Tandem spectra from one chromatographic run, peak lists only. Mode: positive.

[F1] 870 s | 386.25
strong (>30%): 201.075 297.274 315.241 333.198 351.042 367.959 369.103
medium (5-30%): 155.147 159.097 173.187 199.008 217.195 251.065 257.060 270.217 314.258 344.849 349.708

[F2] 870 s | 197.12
strong (>30%): 134.993 178.983
medium (5-30%): 154.951 160.983 176.076
weak (<5%): 107.117 133.101 169.099 185.081

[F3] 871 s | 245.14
strong (>30%): 110.922 168.993 187.007 227.048
medium (5-30%): 125.023 128.928 200.040
weak (<5%): 82.962 84.971

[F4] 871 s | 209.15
strong (>30%): 109.011 191.055
medium (5-30%): 123.105 127.040 135.150 152.981 193.137
weak (<5%): 150.168 163.187 167.060 167.959 181.098 184.960

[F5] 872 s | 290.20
strong (>30%): 227.172 245.183 249.021 272.201 272.972
medium (5-30%): 110.009 161.948 181.892 189.218 207.944 228.176 229.140 233.194 246.063 247.140 253.971 255.225 280.913

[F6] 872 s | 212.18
strong (>30%): 170.119 194.041
medium (5-30%): 148.995 152.081 167.033 170.898
weak (<5%): 119.029 121.003 195.040

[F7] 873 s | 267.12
strong (>30%): 225.956 249.206
medium (5-30%): 99.986 161.092 165.041 193.233 195.068 198.147 203.212 208.079 210.961 213.091 221.118 222.990 225.216 231.114 239.152 257.947

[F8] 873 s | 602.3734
strong (>30%): 567.221 585.209
medium (5-30%): 214.992 391.265 435.330 479.279 523.259
weak (<5%): 347.092

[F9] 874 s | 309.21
strong (>30%): 273.118 291.082
medium (5-30%): 170.956 233.130 249.038 250.979 255.155 267.309
weak (<5%): 164.793 175.137 236.911 291.801

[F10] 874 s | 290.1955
strong (>30%): 255.175 273.134
medium (5-30%): 159.098 177.041 201.091 227.089 237.170
weak (<5%): 175.038 183.145 187.134 192.973 217.217

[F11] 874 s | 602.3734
strong (>30%): 567.276 568.176 585.319 586.220
medium (5-30%): 215.212 303.228 347.197 392.214 435.445 523.052 524.416
weak (<5%): 304.308 391.426 479.262 479.944 480.468 531.303 532.984

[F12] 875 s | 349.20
strong (>30%): 313.181 331.183
medium (5-30%): 167.024 197.027 199.205 201.061 233.279 235.252 259.199 278.896 295.221 333.063
weak (<5%): 171.159 183.210 207.000 217.101 218.793 273.267

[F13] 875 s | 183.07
strong (>30%): 141.875
medium (5-30%): 154.970 162.010 164.990 173.884
weak (<5%): 123.092

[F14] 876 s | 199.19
strong (>30%): 157.878
medium (5-30%): 68.888 81.038 82.888 83.957 96.094 96.939 98.018 111.001 112.044 121.961 157.124 180.994
weak (<5%): 106.939 108.118 121.019 153.014 182.224

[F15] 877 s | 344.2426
strong (>30%): 273.988 292.121 309.991 327.079
medium (5-30%): 184.960 194.211 210.817 212.038 215.085 227.123 238.204 240.023 252.212 254.100 282.966 285.130 309.045 336.225

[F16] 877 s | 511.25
strong (>30%): 267.207 290.315 357.090 364.272 412.373 442.740 473.137 475.107 493.320 502.777
medium (5-30%): 191.159 221.172 286.129 356.366 369.892 398.717 438.996 493.825

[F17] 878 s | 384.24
strong (>30%): 155.042 177.109 313.271 320.928 331.087 349.192 367.080
medium (5-30%): 131.044 137.160 159.041 173.008 211.175 261.053 302.306 347.881 360.265 363.773 365.903

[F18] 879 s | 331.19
strong (>30%): 151.050 313.141
medium (5-30%): 122.872 133.032 191.156 201.229 247.252 253.050 267.204 271.160 275.017 295.158
weak (<5%): 121.126 235.055 239.141 243.250 249.274 314.882

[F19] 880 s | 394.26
strong (>30%): 376.203
medium (5-30%): 281.209 299.172 358.249
weak (<5%): 263.089 298.190 317.263

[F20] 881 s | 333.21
strong (>30%): 315.117
medium (5-30%): 204.836 217.199 237.232 261.006 279.164 287.242 297.085
weak (<5%): 149.177 151.896 156.890 184.962 221.202 222.263 233.025 235.211 269.283 273.258

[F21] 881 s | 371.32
strong (>30%): 128.940 146.949 259.012 303.257 353.136
medium (5-30%): 111.013 241.160 251.289 277.328 285.082 291.915 301.342 317.092 325.164 335.332 339.185 349.268 353.888

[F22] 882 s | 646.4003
strong (>30%): 611.238 612.196 629.156 630.130
medium (5-30%): 215.227 216.102 259.165 347.384 348.160 392.089 435.025 436.256 479.239 524.262 528.916 589.229
weak (<5%): 259.980 551.285

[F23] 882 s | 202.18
strong (>30%): 129.949 142.084 158.916 160.111 184.104 184.924
medium (5-30%): 94.963 112.011 114.116 119.838 129.087 134.031 143.009 152.029 156.154 170.041 181.965 193.239

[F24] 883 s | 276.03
strong (>30%): 215.105 234.790
medium (5-30%): 125.916 159.107 197.130 198.956 204.998 210.864 220.234 233.265 242.048 247.176 248.246 257.083 258.134 259.132
weak (<5%): 104.912 234.156

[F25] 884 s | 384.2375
strong (>30%): 155.043 199.055 200.974 221.113 296.371 314.299 321.999 341.408 344.121 349.213 350.165 365.101 367.320 368.088
medium (5-30%): 111.058 317.053 331.908 352.978

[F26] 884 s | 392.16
strong (>30%): 149.007 149.985 245.093 374.029
medium (5-30%): 158.198 166.968 167.949 227.052 260.914 261.708 278.945 280.005 315.160 319.172 329.016 356.115 357.139 373.174

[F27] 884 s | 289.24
strong (>30%): 247.800 271.199
medium (5-30%): 108.904 115.063 118.904 144.990 156.116 158.893 165.098 199.204 231.008 233.245 235.253 243.029
weak (<5%): 207.118 208.092 215.122 253.142

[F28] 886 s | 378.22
strong (>30%): 212.099 360.979
medium (5-30%): 166.171 167.098 195.037 213.129 260.135 360.242
weak (<5%): 119.057 144.979 242.051 284.986

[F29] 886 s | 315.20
strong (>30%): 185.056 241.059 279.184 297.049
medium (5-30%): 173.156 182.993 187.131 191.121 201.062 209.051 237.130 251.168 259.325 261.221 269.174 274.016 287.299
weak (<5%): 315.200

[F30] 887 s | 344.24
strong (>30%): 171.035 273.266 291.187 309.071 326.207
medium (5-30%): 192.891 210.814 251.077 255.244 280.201 287.157 295.222 302.759 308.141 326.986
weak (<5%): 233.217 237.912 265.883

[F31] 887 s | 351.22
strong (>30%): 315.228 333.129
medium (5-30%): 201.154 297.223 305.122 329.948
weak (<5%): 223.091 295.327 313.081 342.912

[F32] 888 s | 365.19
strong (>30%): 323.857 329.253 347.127
medium (5-30%): 129.020 131.067 215.210 217.106 220.973 231.137 233.224 257.279 289.128 290.307 297.148 301.179 305.283 311.287 347.995

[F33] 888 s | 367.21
strong (>30%): 275.060 339.219 340.247 348.324 349.019 350.011
medium (5-30%): 194.975 212.169 247.304 251.144 258.252 269.168 286.136 321.209 321.949 325.731 331.149 335.129

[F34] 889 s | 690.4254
strong (>30%): 655.346 673.128
medium (5-30%): 215.107 259.091 303.225 345.261 375.189 391.315 435.224 479.193 523.364 567.252 611.369 654.782
weak (<5%): 463.449

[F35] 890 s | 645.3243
strong (>30%): 611.503 628.205 629.353
medium (5-30%): 303.266 347.022 485.471 512.554 529.200 530.619 573.588 607.781
weak (<5%): 434.917 494.204

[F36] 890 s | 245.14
strong (>30%): 110.921 168.998 186.970 227.061
medium (5-30%): 128.982
weak (<5%): 84.965 125.028

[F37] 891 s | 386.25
strong (>30%): 297.100 315.122 333.064
medium (5-30%): 175.208 184.986 203.139 217.178 236.765 263.105 279.249 322.747 323.352 341.356 351.090 357.928 368.042 369.200 377.289

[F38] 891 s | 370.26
strong (>30%): 299.106 317.129
medium (5-30%): 295.364 323.987 335.308 351.969 353.169
weak (<5%): 161.163 199.250 201.223 281.299 320.747

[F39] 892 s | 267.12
strong (>30%): 231.196 249.104
medium (5-30%): 151.160 161.189 207.148 209.096 210.926 225.999 234.808
weak (<5%): 99.918 120.965 135.064 225.135 250.151

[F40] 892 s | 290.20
strong (>30%): 245.053 249.182 272.118 273.007
medium (5-30%): 135.114 211.862 227.037 230.256 238.795 251.998 253.814 254.907 262.285 269.005 284.113
weak (<5%): 99.959 220.142 223.110

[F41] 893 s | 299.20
strong (>30%): 253.167 263.206 281.182
medium (5-30%): 128.989 156.990 171.148 183.123 185.104 197.037 199.159 203.197 211.040 221.085 225.253 237.141 239.196 243.216 257.171

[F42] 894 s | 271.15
strong (>30%): 253.021
medium (5-30%): 120.001 225.911 235.104 243.154
weak (<5%): 141.116 210.891 230.044

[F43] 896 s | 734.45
strong (>30%): 699.245 717.240
medium (5-30%): 215.028 303.217 347.047 391.283 611.309 698.653 699.878
weak (<5%): 259.194 265.284 327.280 479.351

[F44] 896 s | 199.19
strong (>30%): 157.942
medium (5-30%): 98.082 111.074 143.090 157.009 171.138 181.092
weak (<5%): 68.958 70.015 80.981 84.050 96.962 101.129 106.919 122.047 163.067 166.871

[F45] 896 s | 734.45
strong (>30%): 550.357 612.433 700.042 700.599 717.097 717.989
medium (5-30%): 259.211 302.914 304.284 369.081 392.234 419.875 436.193 447.109 516.033 524.088 689.235 718.490

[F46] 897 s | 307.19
strong (>30%): 289.130
medium (5-30%): 108.974 136.986 179.147 195.183 207.152 271.170 289.949
weak (<5%): 118.905 126.977 150.994 154.845 189.034 233.129

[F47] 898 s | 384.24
strong (>30%): 261.070 320.904 366.202 366.936
medium (5-30%): 187.156 203.045 217.232 278.984 294.068 313.113 318.100 323.216 327.084 330.405 331.114 342.227 349.185 361.295

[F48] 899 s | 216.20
strong (>30%): 181.071 198.132 199.062
medium (5-30%): 163.132
weak (<5%): 174.837

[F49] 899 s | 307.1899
strong (>30%): 109.025 290.087
medium (5-30%): 109.982 118.957 136.946 179.110 196.064 271.108 272.130 289.133
weak (<5%): 133.027 154.824 180.131 195.081 214.202 234.059 262.096 291.131

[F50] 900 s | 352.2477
strong (>30%): 299.172 308.069 317.225 335.022
medium (5-30%): 109.980 157.124 217.118 235.206 243.178 254.261 263.194 271.148 281.194 290.283 307.067 308.798 335.828 344.277

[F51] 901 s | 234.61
strong (>30%): 179.035 193.868 213.948
medium (5-30%): 172.005 174.965 190.032 192.055 216.219 217.101
weak (<5%): 108.900 152.149 160.894 174.037 176.062 188.127 193.024 225.826

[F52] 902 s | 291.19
strong (>30%): 248.219 273.147
medium (5-30%): 163.070 227.112 231.265 235.119 237.254 255.163
weak (<5%): 202.930 209.014 229.267 234.151

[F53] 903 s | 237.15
strong (>30%): 159.114 219.096
medium (5-30%): 130.874 135.036 137.064 149.087 161.083 163.093 177.060 180.935 191.187
weak (<5%): 108.977 119.001 120.981 195.168 195.898 201.207 208.964

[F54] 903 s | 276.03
strong (>30%): 234.750
medium (5-30%): 174.035 215.076 216.122 245.230 257.064 258.005 260.268 266.747
weak (<5%): 173.035 201.120 204.092 220.198 229.149 230.964

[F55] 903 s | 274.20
strong (>30%): 229.002 246.134 255.985 257.060
medium (5-30%): 96.952 109.076 121.063 149.951 186.091 186.929 190.004 196.102 201.252 211.098 230.149 232.108 237.934 239.104

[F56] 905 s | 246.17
strong (>30%): 187.031 188.004 229.092
medium (5-30%): 228.128

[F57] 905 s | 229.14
strong (>30%): 188.039 211.090
medium (5-30%): 128.908 143.032 150.983 176.095 183.126 186.819 197.025 201.242
weak (<5%): 111.049 149.067 155.080 159.083 179.081 192.924 212.125 220.113

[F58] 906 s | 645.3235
strong (>30%): 614.772 627.210
medium (5-30%): 306.778 383.236 419.948 421.989 507.146 509.279 607.837 625.044 626.469
weak (<5%): 208.250 584.417

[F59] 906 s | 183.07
strong (>30%): 141.828
medium (5-30%): 155.014 165.008 174.010
weak (<5%): 123.006 140.988 143.955 151.197 159.914 180.018

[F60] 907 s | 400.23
strong (>30%): 346.960 365.122
medium (5-30%): 129.168 147.035 174.895 179.148 185.076 195.052 201.121 208.009 215.123 219.201 233.293 302.189 311.218 329.098 369.099 382.120

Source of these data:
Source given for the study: sea water
MS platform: TSQ Vantage (Thermo Scientific)
Run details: material: surface seawater; setting: coastal bay, surface water; method: reverse phase LC, TSQ Vantage SRM, ESI
Dataset: MetaboLights MTBLS293 - GNPS Metabolites from surface seawater collected in Narragansett Bay
Tags: sea water
